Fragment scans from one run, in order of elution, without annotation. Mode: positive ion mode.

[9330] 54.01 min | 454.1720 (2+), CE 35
308.1769|0.067; 309.4921|0.048; 310.1489|0.423; 373.6711|0.161; 379.9533|0.189; 380.7962|0.623; 388.7365|0.101; 389.7872|0.318; 415.8839|0.087; 416.7145|0.202; 429.3070|0.075; 432.1020|0.068; 435.3677|0.084; 436.3342|0.107; 437.3808|0.405; 438.2722|1.000; 445.0649|0.129; 469.2755|0.070; 566.3703|0.090; 598.2780|0.302; 763.4414|0.048; 765.3967|0.331

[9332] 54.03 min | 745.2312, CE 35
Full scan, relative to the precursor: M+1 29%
271.0956|1.000; 313.2755|0.023; 433.1506|0.204; 565.3671|0.030; 583.3386|0.123; 586.3892|0.051; 597.3383|0.049; 598.4407|0.023; 726.2979|0.103; 727.2725|0.073

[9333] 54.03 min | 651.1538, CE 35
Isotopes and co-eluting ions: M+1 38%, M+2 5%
271.1064|1.000; 315.1745|0.022; 403.2365|0.023; 433.1683|0.064; 519.2603|0.612; 565.1551|0.044

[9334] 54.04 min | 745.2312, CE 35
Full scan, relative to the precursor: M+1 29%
271.0939|1.000; 272.0940|0.131; 433.1924|0.222; 434.2236|0.042; 565.2186|0.032; 583.3123|0.132; 584.3203|0.037; 727.2936|0.072; 728.1495|0.025

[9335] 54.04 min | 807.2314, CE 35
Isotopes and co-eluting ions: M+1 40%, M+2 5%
271.1443|0.926; 272.2135|0.052; 313.2124|0.024; 433.2307|0.075; 519.1562|1.000; 520.0024|0.085; 558.2825|0.030; 559.2969|0.069; 645.4299|0.031; 763.5766|0.030; 770.4092|0.043; 774.3358|0.045; 788.4216|0.112; 789.5043|0.028

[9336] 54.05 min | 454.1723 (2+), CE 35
181.0320|0.072; 308.1349|0.064; 310.0917|0.500; 364.7165|0.065; 373.7418|0.154; 379.8141|0.151; 380.8144|0.795; 388.6641|0.090; 389.8930|0.300; 416.6389|0.281; 429.3594|0.069; 432.1382|0.121; 435.3106|0.080; 436.2988|0.118; 437.4646|0.377; 438.2635|1.000; 445.3597|0.117; 566.4422|0.100; 598.2870|0.271; 763.2950|0.076; 764.6915|0.059; 765.3658|0.297

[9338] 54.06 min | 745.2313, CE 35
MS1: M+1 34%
271.0953|1.000; 313.2546|0.023; 433.1102|0.215; 565.2827|0.031; 583.3654|0.115; 586.2949|0.055; 597.3349|0.082; 598.4225|0.024; 615.1827|0.026; 726.3119|0.125; 727.3677|0.063

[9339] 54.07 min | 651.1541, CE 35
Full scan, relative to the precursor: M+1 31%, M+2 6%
271.1580|1.000; 403.2681|0.027; 433.1927|0.068; 475.2541|0.038; 519.2358|0.617; 565.1711|0.042; 632.3526|0.023

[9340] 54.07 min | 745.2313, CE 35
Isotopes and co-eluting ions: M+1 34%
271.1306|1.000; 272.1773|0.245; 313.0719|0.026; 433.1429|0.240; 434.2146|0.095; 565.3591|0.030; 583.2560|0.095; 584.3328|0.084; 727.4515|0.092; 728.3655|0.050

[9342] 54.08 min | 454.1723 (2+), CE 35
308.2480|0.067; 310.1207|0.513; 364.6115|0.061; 373.1016|0.076; 373.7487|0.139; 379.7637|0.182; 380.7314|0.608; 381.4279|0.070; 389.0056|0.099; 389.8354|0.296; 416.6641|0.267; 429.1425|0.086; 432.1898|0.069; 435.3722|0.102; 436.3784|0.144; 437.3913|0.262; 438.2662|1.000; 445.4178|0.108; 566.2675|0.158; 598.2609|0.237; 763.2499|0.059; 765.3310|0.298

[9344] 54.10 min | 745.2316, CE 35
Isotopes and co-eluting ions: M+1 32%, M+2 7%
271.0744|1.000; 313.2174|0.028; 433.1358|0.221; 565.2388|0.050; 583.3452|0.129; 586.4687|0.052; 597.3176|0.070; 615.4005|0.025; 700.3740|0.034; 726.3521|0.181; 727.3344|0.076

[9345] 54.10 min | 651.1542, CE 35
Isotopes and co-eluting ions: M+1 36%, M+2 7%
271.0726|1.000; 403.2365|0.026; 433.1047|0.045; 475.1669|0.028; 519.1954|0.677; 565.2986|0.053

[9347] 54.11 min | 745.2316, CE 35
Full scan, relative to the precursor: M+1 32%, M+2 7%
271.1203|1.000; 272.1885|0.269; 433.0892|0.255; 434.1948|0.068; 566.2229|0.026; 583.2061|0.075; 584.3035|0.078; 598.4374|0.025; 599.6006|0.020; 617.4384|0.022; 727.3309|0.059; 728.3375|0.134

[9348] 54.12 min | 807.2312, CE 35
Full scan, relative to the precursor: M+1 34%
271.0601|1.000; 272.1989|0.043; 313.0353|0.027; 433.1808|0.023; 519.1869|0.997; 520.1425|0.112; 558.3411|0.029; 559.3661|0.181; 627.4780|0.026; 645.3640|0.054; 659.1373|0.021; 663.2814|0.030; 721.2243|0.023; 752.4021|0.027; 756.2291|0.067; 770.1826|0.050; 771.5693|0.040; 774.2440|0.120; 775.2413|0.046; 784.6959|0.026; 788.2731|0.229; 789.3632|0.101

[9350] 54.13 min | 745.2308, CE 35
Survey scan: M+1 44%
271.0708|1.000; 313.1165|0.021; 433.1180|0.185; 547.4572|0.025; 565.2617|0.062; 583.3134|0.118; 586.4440|0.023; 597.3525|0.112; 598.3205|0.027; 700.4831|0.044; 708.5187|0.030; 709.3726|0.029; 726.3709|0.217; 727.3675|0.096

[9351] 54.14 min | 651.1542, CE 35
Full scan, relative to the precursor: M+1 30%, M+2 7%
271.0817|1.000; 403.3337|0.029; 433.1943|0.046; 475.1977|0.034; 519.1685|0.609; 565.3121|0.027

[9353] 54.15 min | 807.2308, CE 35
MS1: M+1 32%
271.1696|1.000; 313.1410|0.026; 433.2406|0.042; 475.1963|0.024; 519.1508|0.945; 520.2603|0.043; 541.3605|0.034; 558.6898|0.028; 559.3915|0.213; 627.4246|0.026; 645.2729|0.069; 646.4543|0.029; 677.4235|0.051; 738.2910|0.027; 756.3815|0.035; 763.4564|0.038; 770.3041|0.070; 771.5005|0.028; 774.2654|0.159; 775.1984|0.029; 788.4591|0.231; 789.4603|0.104

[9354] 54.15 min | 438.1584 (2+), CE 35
130.0654|0.058; 181.0486|0.058; 257.2247|0.060; 300.6502|0.066; 308.1509|0.110; 310.0963|0.578; 322.1354|0.078; 336.2431|0.049; 363.8039|0.249; 364.7952|1.000; 372.8644|0.196; 373.6915|0.597; 374.3380|0.095; 399.9179|0.102; 400.7624|0.240; 416.3241|0.051; 419.2497|0.191; 420.3663|0.114; 428.4829|0.117; 429.3893|0.326; 566.2012|0.431; 568.3667|0.115

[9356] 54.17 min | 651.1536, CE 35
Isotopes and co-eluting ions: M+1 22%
271.0851|1.000; 433.0969|0.056; 475.2476|0.027; 519.1514|0.688; 565.1486|0.049; 632.4745|0.020

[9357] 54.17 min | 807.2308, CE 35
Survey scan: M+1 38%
271.0905|1.000; 272.1282|0.046; 367.2149|0.034; 433.2184|0.047; 475.3442|0.023; 519.1911|0.889; 520.2267|0.023; 541.4159|0.028; 558.6887|0.042; 559.3698|0.194; 627.4698|0.032; 631.6392|0.022; 645.4113|0.101; 752.5165|0.022; 756.2081|0.048; 770.3942|0.105; 774.3328|0.208; 788.4207|0.251; 789.4372|0.118

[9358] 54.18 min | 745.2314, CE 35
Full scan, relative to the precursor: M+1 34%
271.0567|1.000; 433.1489|0.253; 435.3472|0.030; 565.3090|0.025; 579.4063|0.026; 583.2379|0.135; 586.2079|0.023; 597.3267|0.123; 615.2893|0.045; 616.2506|0.036; 651.4424|0.025; 700.2885|0.041; 708.9260|0.021; 726.3187|0.293; 727.3652|0.143

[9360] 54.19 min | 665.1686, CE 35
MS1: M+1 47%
242.1456|0.030; 285.1216|1.000; 447.2042|0.052; 489.2436|0.022; 533.1815|0.507; 579.1840|0.069; 620.4504|0.025; 621.4278|0.029; 646.5019|0.026; 647.4034|0.036

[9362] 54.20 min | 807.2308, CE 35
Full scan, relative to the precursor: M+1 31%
271.0815|1.000; 272.0237|0.030; 367.2258|0.032; 519.1786|0.917; 541.1841|0.039; 559.3345|0.198; 627.2059|0.035; 645.3675|0.181; 646.3487|0.033; 756.4972|0.070; 770.4302|0.053; 774.3507|0.148; 788.3495|0.397; 789.3202|0.087

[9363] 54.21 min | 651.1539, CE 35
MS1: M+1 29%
271.0650|1.000; 403.3173|0.027; 433.1518|0.037; 475.1434|0.031; 519.2664|0.645; 565.2181|0.049; 632.4223|0.023

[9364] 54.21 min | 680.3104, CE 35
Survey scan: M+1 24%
318.3127|0.330; 329.1949|0.146; 345.1767|0.073; 369.3951|0.326; 371.4300|0.095; 437.3845|0.068; 456.4465|0.253; 483.5056|0.107; 498.4086|0.761; 500.4937|1.000; 534.4323|0.053; 536.4845|0.073; 551.5855|0.053; 569.3764|0.056; 577.4942|0.047; 592.5426|0.075; 605.4633|0.119; 623.4482|0.066; 636.5179|0.212; 652.3807|0.074; 662.4626|0.176; 663.4875|0.365

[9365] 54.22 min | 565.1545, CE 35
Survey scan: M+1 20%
271.0918|1.000; 403.2039|0.034; 433.2204|0.437; 505.4101|0.035; 546.3281|0.022; 547.3610|0.032; 548.4245|0.043

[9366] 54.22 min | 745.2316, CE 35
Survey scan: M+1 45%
271.1614|1.000; 417.1860|0.029; 433.0865|0.270; 435.4487|0.050; 494.4991|0.032; 547.2917|0.026; 565.3773|0.026; 579.6091|0.034; 583.1555|0.196; 586.3979|0.040; 597.3497|0.195; 598.4582|0.027; 615.3454|0.094; 616.4305|0.032; 617.4509|0.029; 651.3027|0.024; 669.3101|0.041; 700.4438|0.055; 708.3293|0.154; 709.3698|0.027; 726.3376|0.494; 727.3693|0.211

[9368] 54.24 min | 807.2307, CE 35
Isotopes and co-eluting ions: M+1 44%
271.1920|1.000; 313.3025|0.030; 367.2956|0.028; 433.0773|0.034; 501.3039|0.022; 519.1379|0.958; 520.1005|0.042; 541.3497|0.054; 558.7180|0.027; 559.3957|0.207; 609.0068|0.020; 627.3937|0.049; 645.3609|0.174; 646.3741|0.039; 725.3466|0.022; 738.4826|0.027; 756.3764|0.062; 770.4547|0.036; 774.3704|0.114; 775.3304|0.031; 788.3658|0.358; 789.3958|0.109

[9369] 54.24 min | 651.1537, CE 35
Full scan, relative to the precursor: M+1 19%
271.1582|1.000; 403.1625|0.020; 433.1589|0.059; 475.2239|0.023; 519.1897|0.578; 565.0647|0.046

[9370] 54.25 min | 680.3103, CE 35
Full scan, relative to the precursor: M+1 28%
318.3495|0.287; 327.4026|0.057; 329.2787|0.131; 345.0609|0.074; 369.3700|0.447; 371.4169|0.085; 373.4343|0.052; 412.4846|0.138; 437.3522|0.122; 456.4053|0.282; 483.4513|0.112; 498.3433|0.745; 500.4165|1.000; 534.3577|0.054; 551.4370|0.084; 552.5175|0.064; 605.4468|0.061; 635.5771|0.056; 636.5927|0.220; 652.5149|0.088; 662.4136|0.115; 663.4347|0.440

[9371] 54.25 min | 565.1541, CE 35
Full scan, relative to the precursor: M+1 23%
271.0834|1.000; 403.2537|0.026; 433.1112|0.412; 546.3087|0.028; 547.4009|0.039; 548.4541|0.043

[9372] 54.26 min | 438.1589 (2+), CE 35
130.0065|0.025; 181.0770|0.035; 257.1743|0.029; 300.5496|0.030; 308.1675|0.046; 310.1970|0.281; 322.2242|0.054; 363.8456|0.249; 364.7317|1.000; 372.8740|0.124; 373.6956|0.352; 374.3384|0.026; 399.8655|0.053; 400.7779|0.152; 416.2367|0.028; 419.3234|0.093; 420.3830|0.060; 428.5830|0.044; 429.4206|0.144; 566.2476|0.162; 568.3853|0.042; 599.2696|0.037

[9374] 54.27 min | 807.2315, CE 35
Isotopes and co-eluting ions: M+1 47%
271.1392|1.000; 367.2178|0.027; 433.4608|0.021; 519.1572|0.940; 541.0813|0.031; 559.2847|0.218; 627.2897|0.072; 628.2424|0.031; 631.4124|0.022; 645.3531|0.206; 646.3698|0.055; 663.4325|0.025; 677.2587|0.033; 721.0226|0.020; 738.5078|0.021; 756.3862|0.044; 770.5250|0.077; 774.2614|0.143; 775.2148|0.037; 788.3306|0.600; 789.3652|0.121

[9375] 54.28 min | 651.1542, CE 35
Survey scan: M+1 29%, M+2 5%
271.1057|1.000; 403.1343|0.037; 433.1600|0.054; 475.1827|0.032; 519.1895|0.595; 565.3057|0.061

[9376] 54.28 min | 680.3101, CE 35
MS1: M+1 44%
318.2991|0.337; 329.2928|0.162; 345.2667|0.081; 369.2527|0.356; 373.3532|0.050; 412.4908|0.126; 423.1479|0.057; 437.3949|0.078; 456.4747|0.201; 483.3848|0.130; 497.6948|0.050; 498.4217|0.818; 500.3602|1.000; 534.3206|0.066; 551.5743|0.059; 569.4565|0.057; 605.4609|0.098; 636.4395|0.278; 652.4470|0.118; 661.5225|0.053; 662.5922|0.143; 663.4308|0.319

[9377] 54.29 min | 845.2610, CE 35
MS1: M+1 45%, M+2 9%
271.2083|0.182; 519.2106|0.441; 531.4145|0.324; 538.5363|0.217; 627.3818|0.177; 687.1796|0.404; 697.4329|0.209; 715.5036|0.368; 719.9592|0.345; 746.0891|0.228; 771.2623|0.180; 795.9285|0.187; 797.8841|0.181; 801.1628|0.830; 802.0005|0.253; 812.8580|0.689; 814.4696|0.172; 815.5325|0.566; 826.3255|1.000; 827.3542|0.499; 829.6109|0.366; 836.4309|0.360

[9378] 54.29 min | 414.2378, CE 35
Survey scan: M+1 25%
333.3165|0.020; 350.3546|0.141; 352.3463|0.043; 368.3212|0.052; 396.3323|1.000

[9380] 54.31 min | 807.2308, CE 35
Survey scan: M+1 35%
271.1317|1.000; 313.2636|0.036; 433.3487|0.033; 519.2350|0.841; 541.2003|0.054; 559.3599|0.225; 613.3384|0.031; 627.3758|0.086; 628.3853|0.036; 645.3347|0.298; 646.3278|0.068; 659.3648|0.029; 663.4455|0.040; 677.5507|0.058; 731.4988|0.030; 756.4590|0.103; 770.5331|0.089; 771.4532|0.040; 774.3250|0.137; 775.4464|0.035; 788.3322|0.607; 789.3982|0.177

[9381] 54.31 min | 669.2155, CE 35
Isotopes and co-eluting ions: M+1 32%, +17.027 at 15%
271.0746|0.342; 301.3004|0.124; 323.1789|0.287; 339.0359|0.175; 341.3177|0.294; 360.0732|0.125; 501.4276|0.208; 507.2179|0.411; 521.4557|0.156; 522.3756|0.199; 539.3615|0.797; 540.6409|0.171; 593.4156|0.136; 594.6039|0.396; 604.5447|0.128; 623.0073|0.217; 625.5324|0.126; 626.3331|0.131; 632.6898|0.172; 636.7203|0.135; 650.4649|1.000; 651.4494|0.399

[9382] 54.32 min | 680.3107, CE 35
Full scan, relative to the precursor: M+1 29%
310.2908|0.064; 318.2767|0.275; 329.3074|0.151; 345.2420|0.082; 356.3539|0.052; 369.3625|0.356; 373.3878|0.054; 412.3944|0.112; 437.3483|0.103; 456.4156|0.240; 483.4409|0.098; 498.2711|0.742; 500.4114|1.000; 534.3592|0.052; 551.4724|0.071; 552.4177|0.067; 569.4106|0.056; 605.3677|0.085; 636.4404|0.200; 652.3041|0.099; 662.3580|0.096; 663.5023|0.418

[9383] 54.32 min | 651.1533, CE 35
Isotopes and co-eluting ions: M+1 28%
271.0399|1.000; 403.0825|0.028; 433.2014|0.043; 475.3416|0.028; 519.1826|0.662; 565.2863|0.057

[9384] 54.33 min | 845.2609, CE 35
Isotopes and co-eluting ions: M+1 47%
309.3444|0.303; 343.1896|0.296; 386.6898|0.241; 519.2056|0.364; 531.1939|0.388; 575.5165|0.210; 609.4173|0.249; 613.4090|0.186; 653.2098|0.292; 751.2467|0.194; 755.2086|0.242; 761.6299|0.385; 801.3535|1.000; 805.7706|0.192; 808.8304|0.249; 809.4309|0.289; 812.4102|0.406; 814.9854|0.357; 817.9827|0.427; 818.5878|0.461; 826.5378|0.393; 827.5904|0.986

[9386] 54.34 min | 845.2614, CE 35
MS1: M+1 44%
271.1488|0.250; 325.2060|0.185; 343.0826|0.222; 505.1891|0.182; 519.1141|0.168; 531.2568|0.234; 536.1857|0.298; 565.3035|0.140; 567.2128|0.229; 578.4171|0.151; 594.3420|0.202; 658.8135|0.194; 663.1008|0.179; 680.2745|0.161; 698.6939|0.155; 738.6176|0.138; 784.6183|0.224; 801.4156|1.000; 813.9146|0.199; 815.3654|0.282; 826.6207|0.914; 827.5200|0.352

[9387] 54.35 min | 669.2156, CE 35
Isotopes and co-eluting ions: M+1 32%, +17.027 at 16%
323.1830|0.233; 341.1946|0.123; 356.1244|0.199; 433.1917|0.117; 475.0544|0.105; 479.4119|0.135; 506.7730|0.101; 522.2498|0.215; 539.3710|0.781; 540.4017|0.267; 563.2190|0.095; 593.3141|0.243; 594.4365|0.099; 595.4355|0.189; 615.2025|0.194; 624.9760|0.103; 625.5851|0.160; 627.3892|0.104; 649.2159|0.151; 651.1552|1.000; 652.1977|0.173; 659.9064|0.125

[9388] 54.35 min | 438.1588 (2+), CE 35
257.1915|0.024; 300.6156|0.020; 308.0904|0.023; 310.1433|0.203; 322.3040|0.055; 327.2997|0.028; 363.8997|0.192; 364.7521|1.000; 372.9032|0.106; 373.7100|0.268; 374.3539|0.035; 400.7599|0.109; 419.2956|0.059; 420.1684|0.031; 429.4708|0.116; 566.1754|0.103; 568.4011|0.029; 594.2693|0.020; 599.3537|0.039; 723.3578|0.027

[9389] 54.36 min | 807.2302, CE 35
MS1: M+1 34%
271.0463|1.000; 312.9993|0.048; 519.1082|0.995; 559.2313|0.201; 627.3255|0.191; 628.5534|0.052; 630.4391|0.059; 631.3356|0.070; 645.3262|0.340; 646.4270|0.068; 659.2712|0.050; 663.3572|0.067; 677.4040|0.061; 731.3718|0.038; 742.4893|0.041; 756.4217|0.086; 757.3883|0.044; 770.4258|0.214; 771.3535|0.038; 774.3335|0.125; 788.4175|0.781; 789.5191|0.154

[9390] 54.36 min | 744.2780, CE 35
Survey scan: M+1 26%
417.4443|0.040; 546.2875|0.044; 579.4388|0.060; 596.3297|0.045; 597.4094|0.136; 614.2639|0.055; 615.3526|0.025; 707.6755|0.032; 708.4021|0.270; 726.2822|1.000

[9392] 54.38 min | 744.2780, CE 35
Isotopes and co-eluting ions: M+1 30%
417.3130|0.041; 546.4521|0.044; 579.4553|0.065; 596.4882|0.055; 597.4670|0.145; 614.2820|0.026; 615.3818|0.020; 707.8191|0.037; 708.4401|0.261; 726.2989|1.000

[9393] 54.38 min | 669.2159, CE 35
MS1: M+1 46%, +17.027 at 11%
257.1470|0.158; 265.0901|0.168; 271.2741|0.183; 291.3053|0.140; 311.1161|0.222; 323.1151|0.278; 341.2269|0.242; 360.3982|0.223; 377.3101|0.163; 419.4445|0.213; 433.2103|0.147; 435.6840|0.287; 481.3636|0.200; 515.2720|0.171; 521.3659|0.270; 539.3149|0.509; 540.4412|0.502; 560.5673|0.162; 625.3715|0.323; 633.3624|0.240; 650.4523|0.569; 651.3587|1.000

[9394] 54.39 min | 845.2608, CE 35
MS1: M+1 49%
271.2031|0.420; 301.2379|0.167; 499.4175|0.126; 518.9761|0.347; 549.2795|0.192; 560.1980|0.123; 597.4716|0.161; 645.4964|0.181; 652.8333|0.157; 665.8459|0.175; 725.1868|0.146; 743.4341|0.128; 754.6988|0.345; 760.5316|0.114; 777.3220|0.209; 784.2205|0.148; 797.4667|0.161; 801.0312|0.334; 801.6730|0.260; 809.2139|0.124; 826.1227|0.517; 827.4486|1.000

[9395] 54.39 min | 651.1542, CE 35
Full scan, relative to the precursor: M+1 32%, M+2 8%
271.0786|1.000; 403.1630|0.033; 433.2382|0.060; 475.2860|0.034; 519.1511|0.639; 565.2340|0.033; 632.5068|0.029; 633.4636|0.020

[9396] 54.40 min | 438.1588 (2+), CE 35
181.0052|0.028; 257.2294|0.027; 308.0640|0.032; 309.3100|0.023; 310.2249|0.198; 322.0719|0.062; 363.8285|0.204; 364.7280|1.000; 372.8182|0.065; 373.6844|0.277; 399.8358|0.034; 400.7307|0.115; 419.1928|0.057; 420.2205|0.021; 428.5323|0.039; 429.4759|0.081; 566.2805|0.106; 568.3845|0.038; 594.1889|0.045; 599.1791|0.041; 723.3987|0.022; 746.2108|0.024

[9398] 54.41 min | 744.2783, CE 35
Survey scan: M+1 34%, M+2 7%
417.3834|0.039; 546.3966|0.042; 579.4035|0.063; 596.3647|0.045; 597.4063|0.180; 614.4666|0.021; 651.4484|0.027; 708.3420|0.343; 725.4007|0.090; 726.3618|1.000

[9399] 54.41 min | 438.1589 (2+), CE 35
130.0555|0.024; 181.0593|0.023; 257.2335|0.031; 308.0947|0.032; 310.1351|0.198; 321.5917|0.025; 322.2303|0.036; 356.2611|0.023; 363.8702|0.219; 364.7646|1.000; 372.7805|0.078; 373.7091|0.293; 400.6522|0.166; 419.2822|0.037; 420.2642|0.031; 428.9622|0.069; 429.7779|0.032; 566.2271|0.105; 568.3460|0.039; 594.2887|0.039; 599.3483|0.032; 723.3814|0.031

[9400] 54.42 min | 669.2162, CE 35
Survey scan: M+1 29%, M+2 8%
271.0856|0.139; 291.2097|0.126; 323.1056|0.460; 338.8915|0.172; 341.0204|0.204; 375.3722|0.131; 495.5544|0.150; 507.2568|0.228; 521.0280|0.119; 539.3873|0.541; 540.3987|0.275; 568.5897|0.172; 583.4355|0.199; 585.5140|0.153; 588.1529|0.200; 593.1181|0.143; 594.3882|0.188; 625.3011|0.447; 642.1915|0.120; 645.1498|0.132; 650.7462|0.779; 651.5714|1.000

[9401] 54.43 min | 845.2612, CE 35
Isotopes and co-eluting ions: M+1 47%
271.0964|0.602; 285.7616|0.291; 310.0480|0.180; 343.1596|0.466; 380.8423|0.185; 395.3363|0.193; 519.2686|0.451; 683.0433|0.215; 698.4155|0.165; 715.4602|0.395; 721.2621|0.198; 800.5795|0.297; 801.4063|0.245; 808.5563|0.175; 809.3984|0.637; 820.8314|0.161; 823.9589|0.186; 826.4841|1.000; 827.4678|0.490; 833.2956|0.179; 834.5521|0.254; 835.6524|0.291

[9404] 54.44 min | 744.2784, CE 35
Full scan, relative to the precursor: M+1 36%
417.2443|0.057; 546.3594|0.059; 579.4449|0.072; 596.5446|0.051; 597.3626|0.165; 614.4117|0.034; 651.4749|0.021; 707.7622|0.040; 708.4155|0.317; 725.5003|0.094; 726.3927|1.000

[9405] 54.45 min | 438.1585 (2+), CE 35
129.9403|0.027; 181.0826|0.025; 257.1469|0.025; 308.1380|0.029; 310.1313|0.186; 322.2046|0.044; 327.2921|0.026; 363.8496|0.233; 364.7642|1.000; 372.7758|0.065; 373.6758|0.271; 400.7271|0.123; 419.3773|0.042; 420.2599|0.022; 429.0729|0.061; 429.7782|0.029; 566.3105|0.091; 568.3878|0.046; 594.3719|0.049; 599.3238|0.037; 723.2850|0.038; 746.3964|0.025

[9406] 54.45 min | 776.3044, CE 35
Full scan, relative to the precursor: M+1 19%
301.1259|0.022; 431.3138|0.027; 575.3327|0.066; 593.3190|0.064; 596.0349|0.023; 610.6802|0.035; 611.4298|0.218; 627.5634|0.022; 629.3323|0.154; 646.3245|0.035; 647.4240|0.050; 665.4412|0.026; 700.6945|0.022; 722.2933|0.080; 725.3828|0.023; 739.9135|0.180; 740.5384|0.411; 757.4437|0.169; 758.4567|1.000

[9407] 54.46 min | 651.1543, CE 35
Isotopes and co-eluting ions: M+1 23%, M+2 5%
271.0864|1.000; 403.2036|0.028; 433.2876|0.064; 475.2866|0.035; 519.2668|0.641; 565.0989|0.057; 633.3185|0.023

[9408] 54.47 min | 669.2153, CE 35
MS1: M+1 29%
323.1430|0.181; 339.3811|0.166; 392.4187|0.169; 395.6523|0.187; 411.4441|0.129; 515.1297|0.200; 521.4326|0.293; 522.3538|0.156; 539.4918|0.776; 540.4290|0.657; 593.8443|0.276; 595.6312|0.129; 598.1107|0.217; 604.7034|0.198; 619.8911|0.293; 622.5407|0.208; 624.5314|0.155; 625.4245|0.470; 633.3849|0.168; 650.4638|1.000; 651.3890|0.991; 652.4304|0.149

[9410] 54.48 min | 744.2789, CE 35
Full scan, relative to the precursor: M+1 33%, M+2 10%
417.3698|0.030; 546.2887|0.037; 579.4429|0.066; 596.5068|0.051; 597.3661|0.137; 614.3118|0.020; 707.6601|0.041; 708.3773|0.255; 726.3007|1.000

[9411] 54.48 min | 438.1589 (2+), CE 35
257.1963|0.025; 308.2131|0.032; 310.1597|0.174; 322.1832|0.042; 327.1647|0.020; 363.8573|0.188; 364.7712|1.000; 372.8332|0.073; 373.7432|0.243; 394.3135|0.025; 400.7806|0.113; 419.3070|0.046; 428.6797|0.033; 429.4996|0.079; 566.2620|0.089; 568.4959|0.031; 594.2635|0.052; 599.4034|0.036; 723.3052|0.029

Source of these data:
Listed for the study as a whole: Petroselinum crispum, blank sample
MS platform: LTQ-FT (Thermo Fisher Scientific)
This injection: cultivar: Paramount; organism: Petroselinum crispum; tissue: root; treatment: cultivation shelf grown, 34S labeled
Project: LC-MS analysis of parsley
Accession: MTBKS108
